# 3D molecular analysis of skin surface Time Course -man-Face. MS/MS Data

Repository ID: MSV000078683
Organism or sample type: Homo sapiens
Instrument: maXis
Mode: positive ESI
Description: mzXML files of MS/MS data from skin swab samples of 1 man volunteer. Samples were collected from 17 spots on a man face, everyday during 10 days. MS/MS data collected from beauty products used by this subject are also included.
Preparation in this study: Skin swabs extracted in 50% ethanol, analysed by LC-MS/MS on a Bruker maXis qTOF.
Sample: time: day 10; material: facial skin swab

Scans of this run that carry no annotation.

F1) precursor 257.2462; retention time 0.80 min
```text
* 257.2455	1.000
* 219.2173	0.549
* 133.1417	0.394
* 216.9389	0.380
* 243.1332	0.380
* 139.1421	0.373
* 223.1238	0.359
* 86.0132	0.338
* 237.2143	0.338
* 220.2286	0.317
```

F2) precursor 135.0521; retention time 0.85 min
```text
* 135.0528	1.000
* 116.9542	0.353
* 121.0883	0.154
```

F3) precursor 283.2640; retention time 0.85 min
```text
* 243.2327	1.000
* 89.1199	0.935
* 97.1017	0.918
* 247.2442	0.918
* 275.2580	0.902
* 281.1458	0.853
* 237.2543	0.738
* 149.1311	0.721
* 238.2302	0.721
* 219.2287	0.688
```

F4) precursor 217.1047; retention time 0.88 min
```text
* 217.1081	1.000
* 198.0004	0.505
* 205.0438	0.419
* 197.0186	0.387
* 132.0830	0.301
* 171.0603	0.280
* 194.9456	0.280
```

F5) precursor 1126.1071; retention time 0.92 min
```text
* 188.0682	1.000
* 804.9109	0.421
* 784.6501	0.412
* 205.0954	0.395
* 891.6779	0.368
* 145.0781	0.360
* 794.5939	0.360
* 876.3574	0.342
* 678.0159	0.324
* 874.9321	0.324
```

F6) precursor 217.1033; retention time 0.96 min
```text
* 217.1067	1.000
* 170.0153	0.443
* 175.2241	0.409
* 185.9372	0.365
* 215.2070	0.365
* 199.1445	0.339
* 146.0843	0.296
* 144.0826	0.070
```

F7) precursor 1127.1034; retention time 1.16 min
```text
* 189.0741	1.000
* 188.0725	0.687
* 203.7688	0.513
* 208.1073	0.478
* 306.8607	0.443
* 211.1330	0.409
* 299.2074	0.383
* 205.0944	0.365
* 921.9962	0.365
* 943.9962	0.365
```

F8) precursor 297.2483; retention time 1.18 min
```text
* 257.2493	1.000
* 237.2203	0.344
* 239.2447	0.311
* 201.0222	0.291
* 295.2236	0.284
* 198.9282	0.270
* 139.1233	0.257
* 185.0778	0.257
* 124.0341	0.243
* 276.0033	0.243
```

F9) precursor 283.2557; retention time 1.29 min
```text
* 219.2001	1.000
* 243.2296	0.770
* 95.0863	0.690
* 237.2267	0.640
* 257.2419	0.620
* 129.0921	0.550
* 264.0667	0.490
* 141.1615	0.480
* 114.1069	0.460
* 136.1232	0.440
```

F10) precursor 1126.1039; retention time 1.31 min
```text
* 188.0720	1.000
* 205.1001	0.610
* 922.0140	0.305
* 209.0846	0.272
* 922.1369	0.225
* 726.0552	0.221
* 206.0966	0.211
* 205.0636	0.202
* 1081.9476	0.202
* 151.0622	0.193
```

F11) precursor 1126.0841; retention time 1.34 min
```text
* 205.0929	1.000
* 922.0190	0.779
* 188.0766	0.558
* 158.1769	0.529
* 206.0965	0.500
* 207.1379	0.490
* 755.4074	0.481
* 923.0016	0.481
* 188.0191	0.471
* 208.1359	0.461
```

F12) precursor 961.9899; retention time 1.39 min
```text
* 959.9631	1.000
* 818.0583	0.324
* 285.1409	0.317
* 671.8935	0.317
* 840.3580	0.303
* 717.7289	0.276
* 380.2677	0.255
* 852.6399	0.255
* 577.7346	0.248
* 660.3820	0.248
```

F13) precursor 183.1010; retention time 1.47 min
```text
* 141.9587	1.000
* 97.9690	0.919
* 159.9693	0.346
* 111.1142	0.338
* 183.1039	0.323
* 142.9405	0.316
* 163.1492	0.316
* 181.1592	0.316
* 143.9512	0.279
* 130.9599	0.206
```

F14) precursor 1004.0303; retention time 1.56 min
```text
* 943.9860	1.000
* 911.3385	0.564
* 464.8855	0.426
* 940.3091	0.406
* 724.0726	0.386
* 970.7496	0.376
* 848.1077	0.366
* 920.7115	0.356
* 944.9470	0.356
* 944.9873	0.346
```

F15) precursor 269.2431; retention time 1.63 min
```text
* 229.2150	1.000
* 267.1547	0.535
* 209.0876	0.465
* 247.2284	0.465
* 191.1433	0.444
* 267.1091	0.424
* 267.2132	0.364
* 213.9243	0.323
* 243.2296	0.323
* 208.9869	0.313
```

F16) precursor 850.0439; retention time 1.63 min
```text
* 808.0032	1.000
* 679.9612	0.819
* 182.9664	0.564
* 343.1176	0.511
* 559.4124	0.500
* 816.1705	0.468
* 238.9003	0.404
* 806.6064	0.383
* 261.0545	0.372
* 805.6345	0.351
```

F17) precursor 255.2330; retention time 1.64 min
```text
* 139.1139	1.000
* 215.1989	0.964
* 198.9170	0.927
* 219.2115	0.836
* 255.2345	0.764
* 192.1819	0.746
* 230.0079	0.746
* 109.0967	0.709
* 97.0996	0.673
* 237.2140	0.636
```

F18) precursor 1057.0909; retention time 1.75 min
```text
* 132.1148	1.000
* 115.1061	0.459
* 136.0742	0.459
* 641.8154	0.342
* 943.9991	0.324
* 922.0182	0.315
* 890.9587	0.252
* 577.4477	0.243
* 772.1394	0.225
* 975.3245	0.216
```

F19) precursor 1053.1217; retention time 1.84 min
```text
* 943.9837	1.000
* 114.0984	0.748
* 267.1448	0.441
* 453.0872	0.406
* 562.5139	0.369
* 793.5341	0.369
* 333.0140	0.360
* 799.9610	0.360
* 944.0378	0.342
* 656.2817	0.315
```

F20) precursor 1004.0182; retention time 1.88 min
```text
* 944.0095	1.000
* 698.6878	0.652
* 618.5532	0.489
* 475.0024	0.467
* 468.9318	0.457
* 478.8316	0.435
* 945.9774	0.424
* 285.1172	0.370
* 946.0536	0.370
* 957.2648	0.348
```

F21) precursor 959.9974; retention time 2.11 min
```text
* 781.0192	1.000
* 891.6719	0.964
* 856.4860	0.893
* 704.9047	0.768
* 905.3157	0.732
* 364.0695	0.679
* 941.4564	0.679
* 690.8716	0.661
* 872.0027	0.661
* 492.9274	0.589
```

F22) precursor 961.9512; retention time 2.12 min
```text
* 959.9675	1.000
* 958.0018	0.350
* 249.1817	0.238
* 669.8369	0.220
* 808.2401	0.215
* 530.0797	0.197
* 758.3314	0.179
* 739.0048	0.152
* 816.0447	0.139
* 470.0447	0.130
```

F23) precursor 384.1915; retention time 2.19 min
```text
* 295.1965	1.000
* 338.6528	0.656
* 325.2403	0.556
* 367.2591	0.489
* 100.0758	0.444
* 214.9035	0.411
* 298.1721	0.378
* 364.1685	0.378
* 325.1900	0.311
* 360.2368	0.300
```

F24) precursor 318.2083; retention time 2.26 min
```text
* 285.0570	1.000
* 292.0349	0.938
* 219.1460	0.815
* 138.9872	0.662
* 274.1873	0.631
* 229.1545	0.615
* 256.8715	0.615
* 277.2182	0.569
* 245.9562	0.523
* 247.1594	0.508
```

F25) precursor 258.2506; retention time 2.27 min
```text
* 198.9142	1.000
* 107.0854	0.840
* 215.1894	0.840
* 134.8258	0.821
* 153.1216	0.804
* 217.9632	0.732
* 238.2239	0.732
* 213.9242	0.643
* 216.2154	0.625
* 219.1254	0.625
```

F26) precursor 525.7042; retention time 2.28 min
```text
* 525.7036	1.000
* 110.0739	0.959
* 331.1425	0.767
* 498.5110	0.767
* 479.8736	0.726
* 245.0736	0.712
* 504.1527	0.699
* 523.3105	0.685
* 271.1642	0.658
* 417.0240	0.576
```

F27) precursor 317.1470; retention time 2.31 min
```text
* 159.1197	1.000
* 301.1282	0.871
* 219.1324	0.838
* 300.1981	0.838
* 223.9810	0.822
* 102.0928	0.806
* 226.1098	0.806
* 216.1454	0.790
* 297.2347	0.774
* 302.1998	0.758
```

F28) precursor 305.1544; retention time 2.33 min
```text
* 305.1572	1.000
* 303.1797	0.322
* 303.2213	0.300
* 205.1092	0.278
* 288.8534	0.272
* 137.0652	0.250
* 262.8164	0.250
* 159.0920	0.244
* 272.1287	0.239
* 296.2232	0.239
```

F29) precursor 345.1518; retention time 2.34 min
```text
* 345.1472	1.000
* 327.2016	0.764
* 141.1047	0.656
* 329.2330	0.656
* 155.1280	0.538
* 265.0831	0.516
* 210.0643	0.505
* 211.0838	0.505
* 342.3401	0.505
* 318.6551	0.484
```

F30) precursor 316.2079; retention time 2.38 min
```text
* 310.2027	1.000
* 199.1529	0.909
* 314.0495	0.879
* 171.1538	0.697
* 146.0650	0.636
* 246.0654	0.636
* 198.1122	0.621
* 128.1102	0.576
* 129.1146	0.576
* 280.0954	0.576
```

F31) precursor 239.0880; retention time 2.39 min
```text
* 239.0897	1.000
* 123.1204	0.152
* 139.0952	0.152
* 195.1456	0.132
* 219.0518	0.114
* 165.8525	0.111
* 193.0908	0.109
* 175.1266	0.102
* 178.0306	0.102
* 237.1500	0.102
```

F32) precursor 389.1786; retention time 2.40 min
```text
* 389.1835	1.000
* 313.6723	0.631
* 331.9543	0.610
* 300.1653	0.547
* 387.2572	0.547
* 366.6909	0.526
* 354.6789	0.505
* 371.2183	0.474
* 118.9102	0.442
* 142.9810	0.442
```

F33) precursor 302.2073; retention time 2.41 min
```text
* 287.1409	1.000
* 171.1356	0.756
* 234.0645	0.639
* 251.9384	0.639
* 265.1123	0.628
* 269.8745	0.617
* 274.2373	0.605
* 245.1547	0.582
* 138.0245	0.570
* 171.1122	0.570
```

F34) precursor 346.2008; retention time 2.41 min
```text
* 123.8813	1.000
* 184.0126	1.000
* 207.1122	0.927
* 159.0845	0.891
* 185.0860	0.873
* 155.0363	0.855
* 110.0927	0.837
* 327.1999	0.818
* 211.1012	0.800
* 225.0903	0.800
```

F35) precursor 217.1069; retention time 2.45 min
```text
* 217.1083	1.000
* 107.0896	0.450
* 201.0054	0.260
* 187.1251	0.211
* 111.0428	0.194
* 129.0582	0.194
* 104.9134	0.190
* 173.0940	0.190
* 215.1257	0.182
* 154.1207	0.178
```

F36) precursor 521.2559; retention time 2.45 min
```text
* 521.2574	1.000
* 442.5036	0.271
* 518.2556	0.257
* 428.9560	0.243
* 519.2483	0.239
* 498.4845	0.229
* 218.1249	0.220
* 264.0796	0.206
* 518.7767	0.206
* 305.2035	0.197
```

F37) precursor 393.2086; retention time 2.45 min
```text
* 150.0610	1.000
* 249.0499	0.844
* 311.1747	0.776
* 386.2333	0.776
* 321.0721	0.759
* 350.1990	0.759
* 367.0417	0.724
* 102.0526	0.707
* 374.1814	0.707
* 125.1072	0.689
```

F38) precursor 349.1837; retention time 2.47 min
```text
* 349.1830	1.000
* 239.0809	0.363
* 333.8391	0.243
* 219.0931	0.230
* 166.0808	0.221
* 289.1444	0.203
* 340.2443	0.199
* 185.0725	0.195
* 181.1727	0.186
* 227.0625	0.186
```

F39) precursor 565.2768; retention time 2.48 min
```text
* 565.2828	1.000
* 445.0990	0.353
* 127.0784	0.335
* 540.7412	0.305
* 159.0444	0.287
* 266.0400	0.281
* 142.1066	0.275
* 316.1660	0.270
* 327.0663	0.270
* 212.8863	0.263
```

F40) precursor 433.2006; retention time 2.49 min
```text
* 433.2065	1.000
* 430.1857	0.324
* 130.0754	0.318
* 325.1829	0.289
* 316.1518	0.283
* 370.1866	0.277
* 245.1828	0.266
* 274.0562	0.260
* 339.0412	0.254
* 414.2366	0.254
```

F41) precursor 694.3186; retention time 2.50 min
```text
* 694.3187	1.000
* 689.6486	0.351
* 350.8511	0.345
* 129.1011	0.310
* 691.6257	0.304
* 688.3164	0.298
* 682.3038	0.292
* 663.3063	0.287
* 345.1815	0.281
* 459.2213	0.281
```

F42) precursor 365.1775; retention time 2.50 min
```text
* 363.1611	1.000
* 365.1728	0.671
* 285.8205	0.372
* 119.0536	0.348
* 275.0785	0.317
* 288.0692	0.268
* 356.1348	0.250
* 262.1361	0.244
* 299.2109	0.244
* 261.1508	0.238
```

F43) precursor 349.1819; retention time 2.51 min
```text
* 349.1828	1.000
* 239.0919	0.144
* 314.7767	0.131
* 305.1548	0.129
* 222.0965	0.125
* 240.1047	0.118
* 234.2351	0.110
* 170.0517	0.099
* 185.0750	0.099
* 261.1542	0.099
```

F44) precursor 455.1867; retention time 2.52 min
```text
* 239.0891	1.000
* 420.8454	0.144
* 222.9931	0.132
* 264.1152	0.125
* 352.1721	0.123
* 430.2060	0.120
* 241.0895	0.118
* 356.9090	0.118
* 439.2483	0.115
* 159.0795	0.111
```

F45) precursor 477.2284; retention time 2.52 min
```text
* 477.2258	1.000
* 468.2173	0.305
* 475.2114	0.301
* 365.1872	0.238
* 393.7365	0.233
* 299.9999	0.224
* 261.1317	0.220
* 241.1019	0.211
* 261.1832	0.202
* 394.2106	0.202
```

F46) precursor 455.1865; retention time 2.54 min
```text
* 239.0906	1.000
* 399.1816	0.279
* 239.0573	0.245
* 241.0927	0.236
* 432.2644	0.227
* 233.2098	0.223
* 119.1579	0.206
* 122.9903	0.189
* 253.0550	0.189
* 88.0279	0.185
```

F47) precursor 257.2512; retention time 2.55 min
```text
* 237.2209	1.000
* 111.1121	0.964
* 255.0790	0.945
* 255.1394	0.928
* 152.0596	0.837
* 181.1540	0.818
* 199.1194	0.818
* 252.9442	0.818
* 103.1251	0.764
* 195.0957	0.764
```

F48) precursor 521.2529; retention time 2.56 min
```text
* 521.2543	1.000
* 519.6213	0.686
* 441.4655	0.183
* 481.4729	0.183
* 498.9775	0.177
* 509.2688	0.177
* 214.7837	0.174
* 518.5995	0.160
* 443.8901	0.157
* 373.2061	0.154
```

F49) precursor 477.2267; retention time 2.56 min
```text
* 477.2299	1.000
* 350.6570	0.206
* 197.0854	0.172
* 475.5060	0.167
* 99.0470	0.161
* 317.1361	0.153
* 134.0642	0.136
* 446.1952	0.136
* 97.0310	0.131
* 440.2161	0.125
```

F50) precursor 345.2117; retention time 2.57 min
```text
* 246.1409	1.000
* 327.2068	0.722
* 215.1056	0.713
* 345.2125	0.574
* 91.0504	0.557
* 168.0847	0.557
* 215.0522	0.539
* 287.1677	0.469
* 185.0756	0.452
* 177.1393	0.443
```

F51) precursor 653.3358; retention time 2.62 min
```text
* 653.3316	1.000
* 594.5945	0.371
* 255.1421	0.343
* 496.2291	0.343
* 519.6196	0.343
* 167.0618	0.329
* 242.7360	0.329
* 552.2746	0.315
* 399.1014	0.308
* 596.0999	0.308
```

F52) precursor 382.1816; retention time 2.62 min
```text
* 382.1869	1.000
* 103.0421	0.394
* 380.1473	0.381
* 305.1649	0.355
* 89.0352	0.342
* 239.1010	0.335
* 249.1281	0.335
* 327.2026	0.329
* 331.2219	0.303
* 236.1241	0.264
```

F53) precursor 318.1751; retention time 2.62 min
```text
* 316.1482	1.000
* 175.1054	0.627
* 121.0269	0.606
* 263.1680	0.596
* 157.1398	0.511
* 101.0937	0.500
* 211.0547	0.489
* 187.1086	0.468
* 223.2009	0.468
* 144.0872	0.447
```

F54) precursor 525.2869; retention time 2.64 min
```text
* 525.2864	1.000
* 523.2494	0.624
* 522.2574	0.537
* 265.1411	0.525
* 522.7593	0.432
* 441.2479	0.370
* 470.2300	0.352
* 176.0891	0.346
* 523.1626	0.321
* 487.9685	0.290
```

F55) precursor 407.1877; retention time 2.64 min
```text
* 407.1843	1.000
* 295.1688	0.302
* 405.2802	0.273
* 294.1097	0.234
* 367.2053	0.219
* 286.1533	0.215
* 258.1680	0.205
* 164.9130	0.200
* 404.7076	0.195
* 227.1762	0.190
```

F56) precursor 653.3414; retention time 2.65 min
```text
* 653.3341	1.000
* 649.0305	0.265
* 649.1116	0.239
* 642.2538	0.218
* 385.7089	0.201
* 172.1158	0.197
* 352.2127	0.197
* 614.5898	0.179
* 317.1147	0.175
* 403.2073	0.171
```

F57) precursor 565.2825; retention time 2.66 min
```text
* 565.2846	1.000
* 489.8653	0.160
* 558.2542	0.155
* 133.0865	0.150
* 530.9137	0.144
* 563.7697	0.139
* 118.0501	0.134
* 329.1893	0.126
* 562.6644	0.126
* 240.0951	0.123
```

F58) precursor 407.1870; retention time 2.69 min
```text
* 407.1930	1.000
* 349.1775	0.537
* 126.1264	0.425
* 377.1728	0.418
* 323.1864	0.403
* 326.1701	0.403
* 404.1989	0.396
* 392.1814	0.381
* 273.1372	0.366
* 345.0775	0.351
```

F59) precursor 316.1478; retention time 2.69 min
```text
* 316.1487	1.000
* 188.0653	0.256
* 197.1020	0.241
* 117.0552	0.236
* 209.0931	0.236
* 300.1235	0.236
* 95.0842	0.226
* 185.1697	0.211
* 205.0904	0.206
* 198.1232	0.201
```

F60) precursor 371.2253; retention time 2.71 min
```text
* 371.2207	1.000
* 133.0911	0.744
* 213.1592	0.674
* 369.6695	0.542
* 341.2028	0.450
* 349.6514	0.450
* 136.0858	0.403
* 197.0882	0.380
* 152.0079	0.372
* 313.1330	0.372
```

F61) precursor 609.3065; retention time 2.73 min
```text
* 609.3139	1.000
* 489.7554	0.139
* 521.5590	0.115
* 541.3889	0.112
* 159.0919	0.108
* 604.5364	0.108
* 282.1309	0.101
* 286.1736	0.101
* 167.1159	0.095
* 606.2602	0.088
```

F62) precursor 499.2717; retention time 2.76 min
```text
* 497.2505	1.000
* 499.2746	0.752
* 133.0407	0.642
* 128.0787	0.504
* 121.0686	0.486
* 223.1060	0.477
* 377.1849	0.449
* 184.1017	0.422
* 483.9194	0.413
* 449.7513	0.404
```

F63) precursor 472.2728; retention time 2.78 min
```text
* 455.2545	1.000
* 470.7442	0.365
* 472.2741	0.199
* 464.6666	0.197
* 401.1960	0.165
* 251.0767	0.145
* 258.1331	0.142
* 171.0966	0.137
* 234.0888	0.131
* 385.4592	0.131
```

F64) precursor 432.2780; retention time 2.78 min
```text
* 415.2559	1.000
* 348.0420	0.362
* 430.2319	0.321
* 256.9066	0.275
* 152.0644	0.261
* 429.8798	0.252
* 366.6833	0.248
* 133.0820	0.234
* 398.2434	0.229
* 209.0530	0.225
```

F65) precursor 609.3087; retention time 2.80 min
```text
* 609.3088	1.000
* 603.8566	0.151
* 450.7263	0.124
* 255.0628	0.119
* 116.0733	0.117
* 433.1086	0.109
* 606.7750	0.109
* 107.0071	0.107
* 466.0748	0.102
* 355.1775	0.100
```

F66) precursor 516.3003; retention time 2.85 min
```text
* 499.2732	1.000
* 516.2940	0.786
* 394.2182	0.278
* 239.0863	0.254
* 500.2731	0.248
* 349.1902	0.245
* 501.2655	0.175
* 129.1033	0.154
* 175.0555	0.151
* 477.6700	0.151
```

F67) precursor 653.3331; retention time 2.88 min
```text
* 653.3362	1.000
* 636.4968	0.142
* 559.2141	0.115
* 393.0807	0.112
* 369.0078	0.104
* 122.0648	0.098
* 587.8438	0.096
* 602.7368	0.096
* 521.2593	0.094
* 566.9310	0.088
```

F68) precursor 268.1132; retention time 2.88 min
```text
* 268.1122	1.000
* 266.1484	0.443
* 195.2205	0.333
* 247.2250	0.293
* 266.1079	0.274
* 251.1396	0.259
* 229.0175	0.224
* 249.1423	0.224
* 172.0637	0.219
* 172.1423	0.219
```

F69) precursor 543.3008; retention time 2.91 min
```text
* 543.3015	1.000
* 239.0948	0.326
* 541.2936	0.282
* 287.1444	0.267
* 155.0674	0.242
* 539.6772	0.231
* 540.9078	0.216
* 236.0327	0.212
* 507.7613	0.212
* 526.1877	0.209
```

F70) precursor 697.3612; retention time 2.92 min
```text
* 697.3630	1.000
* 694.3502	0.097
* 227.1255	0.095
* 511.3285	0.095
* 537.7463	0.095
* 662.3276	0.085
* 563.6476	0.079
* 354.1844	0.078
* 263.1715	0.074
* 565.2648	0.074
```

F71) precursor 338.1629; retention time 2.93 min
```text
* 338.1623	1.000
* 120.0852	0.312
* 336.2107	0.218
* 231.1354	0.211
* 99.0451	0.168
* 225.0576	0.168
* 231.1112	0.168
* 298.1275	0.168
* 111.0450	0.158
* 282.0743	0.154
```

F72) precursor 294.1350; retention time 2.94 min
```text
* 294.1370	1.000
* 292.1256	0.242
* 222.0965	0.107
* 274.2276	0.105
* 193.1352	0.100
* 181.0848	0.098
* 270.1134	0.096
* 277.1179	0.094
* 229.9568	0.088
* 274.1222	0.088
```

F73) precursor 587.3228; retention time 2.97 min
```text
* 587.3263	1.000
* 585.6290	0.423
* 305.1638	0.356
* 585.3055	0.330
* 195.1234	0.325
* 543.3036	0.325
* 584.3016	0.304
* 574.0861	0.294
* 477.2614	0.278
* 503.2238	0.278
```

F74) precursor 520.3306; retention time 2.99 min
```text
* 503.3085	1.000
* 520.3264	0.740
* 307.1082	0.479
* 219.1019	0.375
* 372.2419	0.324
* 239.0916	0.292
* 418.1344	0.292
* 133.0889	0.283
* 459.2747	0.274
* 149.1022	0.269
```

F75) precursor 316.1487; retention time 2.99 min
```text
* 316.1497	1.000
* 111.0407	0.087
* 122.0627	0.087
* 197.1079	0.079
* 205.0921	0.079
* 257.1492	0.078
* 272.1583	0.078
* 314.1414	0.075
* 121.0813	0.073
* 132.0836	0.072
```

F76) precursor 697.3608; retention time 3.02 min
```text
* 697.3613	1.000
* 695.0110	0.112
* 614.6448	0.094
* 633.1025	0.085
* 661.1704	0.080
* 375.2085	0.076
* 541.5189	0.073
* 511.7335	0.068
* 530.4741	0.068
* 126.0506	0.067
```

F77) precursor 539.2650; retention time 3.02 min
```text
* 539.2659	1.000
* 498.5049	0.685
* 498.9957	0.476
* 481.2617	0.464
* 490.7825	0.405
* 497.6050	0.393
* 470.2220	0.351
* 279.1787	0.327
* 523.2515	0.310
* 463.7104	0.303
```

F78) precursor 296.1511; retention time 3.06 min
```text
* 296.1514	1.000
* 294.1341	0.172
* 123.0631	0.141
* 170.0595	0.137
* 237.1563	0.125
* 239.0896	0.107
* 293.1519	0.104
* 99.0392	0.095
* 220.2053	0.095
* 275.2536	0.095
```

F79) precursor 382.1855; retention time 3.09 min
```text
* 382.1889	1.000
* 362.2166	0.095
* 208.0990	0.094
* 372.1924	0.078
* 121.0403	0.075
* 201.1129	0.075
* 285.1817	0.075
* 250.1363	0.073
* 340.6889	0.072
* 249.1475	0.068
```

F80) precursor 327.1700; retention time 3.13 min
```text
* 285.2764	1.000
* 252.1280	0.760
* 325.1551	0.723
* 123.1182	0.675
* 290.1198	0.675
* 186.0946	0.627
* 166.0833	0.615
* 274.1318	0.579
* 185.7907	0.566
* 259.1260	0.554
```

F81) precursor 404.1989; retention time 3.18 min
```text
* 404.2010	1.000
* 393.1984	0.086
* 401.1999	0.079
* 402.2171	0.063
* 274.1401	0.059
* 103.0644	0.058
* 185.1213	0.057
* 219.1224	0.055
* 335.1384	0.054
* 133.0874	0.053
```

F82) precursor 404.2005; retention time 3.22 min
```text
* 404.2002	1.000
* 177.1106	0.055
* 393.7197	0.052
* 396.6915	0.036
* 383.1762	0.035
* 393.2049	0.034
* 252.1261	0.033
* 102.0706	0.032
* 244.1303	0.032
* 272.0857	0.031
```

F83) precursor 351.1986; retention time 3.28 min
```text
* 200.1344	1.000
* 188.1114	0.982
* 155.0983	0.964
* 334.1664	0.946
* 198.1964	0.927
* 197.0800	0.909
* 232.0713	0.872
* 124.0830	0.854
* 133.0815	0.854
* 349.1844	0.854
```

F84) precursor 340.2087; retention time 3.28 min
```text
* 163.0781	1.000
* 338.6931	0.980
* 333.1920	0.940
* 133.0838	0.920
* 205.1320	0.880
* 207.1438	0.880
* 323.1117	0.880
* 227.1644	0.860
* 205.1606	0.840
* 320.2061	0.840
```

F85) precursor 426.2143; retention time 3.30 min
```text
* 426.2141	1.000
* 424.2123	0.044
* 320.1740	0.042
* 274.1385	0.040
* 221.1318	0.038
* 366.2872	0.038
* 422.8483	0.038
* 403.1798	0.037
* 416.2256	0.037
* 132.0740	0.037
```

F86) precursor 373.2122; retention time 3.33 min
```text
* 232.1318	1.000
* 177.1153	0.714
* 133.0852	0.676
* 188.1034	0.619
* 160.1344	0.600
* 120.0807	0.581
* 275.1047	0.562
* 155.1007	0.552
* 197.1274	0.543
* 276.1456	0.533
```

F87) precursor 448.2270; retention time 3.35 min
```text
* 448.2257	1.000
* 437.2383	0.070
* 188.0990	0.041
* 239.1493	0.039
* 445.7228	0.038
* 120.0828	0.036
* 208.1043	0.035
* 444.8836	0.035
* 219.1135	0.033
* 111.0448	0.032
```

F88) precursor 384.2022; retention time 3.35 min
```text
* 384.2037	1.000
* 177.1093	0.135
* 382.6945	0.123
* 133.0835	0.109
* 382.1904	0.108
* 241.1315	0.092
* 112.9933	0.068
* 353.1659	0.063
* 307.1708	0.061
* 243.1486	0.058
```

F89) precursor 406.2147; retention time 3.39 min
```text
* 406.2165	1.000
* 404.2003	0.383
* 395.7290	0.212
* 404.7042	0.108
* 392.0002	0.081
* 395.2324	0.072
* 403.2164	0.072
* 247.0216	0.068
* 210.1161	0.062
* 313.2210	0.061
```

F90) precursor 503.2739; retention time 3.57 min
```text
* 501.5951	1.000
* 459.2323	0.913
* 133.0820	0.583
* 481.2609	0.530
* 472.2177	0.522
* 210.1104	0.487
* 166.0862	0.470
* 472.5450	0.470
* 262.1327	0.461
* 296.1618	0.461
```

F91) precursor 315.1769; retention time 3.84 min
```text
* 315.1771	1.000
* 260.0102	0.246
* 306.1567	0.246
* 135.0593	0.227
* 107.0524	0.212
* 280.2953	0.207
* 164.1268	0.202
* 313.2528	0.202
* 107.0174	0.192
* 147.0750	0.192
```

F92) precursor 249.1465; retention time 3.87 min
```text
* 249.1471	1.000
* 161.0305	0.206
* 148.1918	0.199
* 149.0726	0.199
* 226.0945	0.181
* 135.0523	0.153
* 211.1386	0.146
* 230.2071	0.139
* 143.1904	0.136
* 210.1449	0.136
```

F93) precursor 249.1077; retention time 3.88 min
```text
* 249.1063	1.000
* 120.0479	0.302
* 151.8386	0.262
* 212.1085	0.240
* 169.1132	0.235
* 219.0781	0.235
* 177.0703	0.218
* 242.8352	0.218
* 207.1407	0.201
* 135.0526	0.196
```

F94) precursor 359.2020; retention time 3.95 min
```text
* 359.2052	1.000
* 137.0629	0.180
* 133.0660	0.168
* 189.0358	0.162
* 310.2555	0.162
* 299.1088	0.149
* 227.1405	0.143
* 267.2685	0.137
* 249.1567	0.134
* 285.1849	0.134
```

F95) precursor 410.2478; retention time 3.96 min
```text
* 410.2518	1.000
* 408.2068	0.502
* 265.8874	0.327
* 181.1271	0.317
* 296.1137	0.239
* 395.9749	0.234
* 343.1655	0.229
* 267.1221	0.200
* 408.7090	0.200
* 307.1433	0.195
```

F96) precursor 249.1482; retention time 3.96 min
```text
* 249.1449	1.000
* 247.1439	0.369
* 229.2179	0.306
* 201.0478	0.300
* 231.0930	0.281
* 207.0980	0.275
* 187.0353	0.238
* 207.1639	0.088
* 247.0281	0.069
```

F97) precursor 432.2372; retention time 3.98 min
```text
* 304.1243	1.000
* 432.2370	0.904
* 430.7303	0.832
* 171.1070	0.735
* 158.9565	0.723
* 258.1150	0.614
* 430.2133	0.603
* 114.0027	0.578
* 155.1057	0.554
* 241.1049	0.554
```

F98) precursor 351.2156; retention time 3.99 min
```text
* 351.2148	1.000
* 237.1171	0.359
* 282.1679	0.346
* 192.0606	0.333
* 280.1055	0.327
* 349.2498	0.327
* 158.9615	0.307
* 153.9009	0.301
* 109.0261	0.288
* 239.0850	0.288
```

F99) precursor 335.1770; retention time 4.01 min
```text
* 312.1971	1.000
* 290.1762	0.944
* 120.0778	0.907
* 329.0633	0.870
* 270.1361	0.852
* 283.0947	0.852
* 107.0813	0.815
* 195.0705	0.740
* 142.9432	0.722
* 333.1980	0.685
```

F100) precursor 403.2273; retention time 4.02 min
```text
* 403.2315	1.000
* 130.9166	0.089
* 338.6895	0.086
* 217.1204	0.083
* 231.1227	0.078
* 299.1043	0.074
* 220.9619	0.073
* 301.0764	0.073
* 133.0890	0.071
* 199.0576	0.071
```
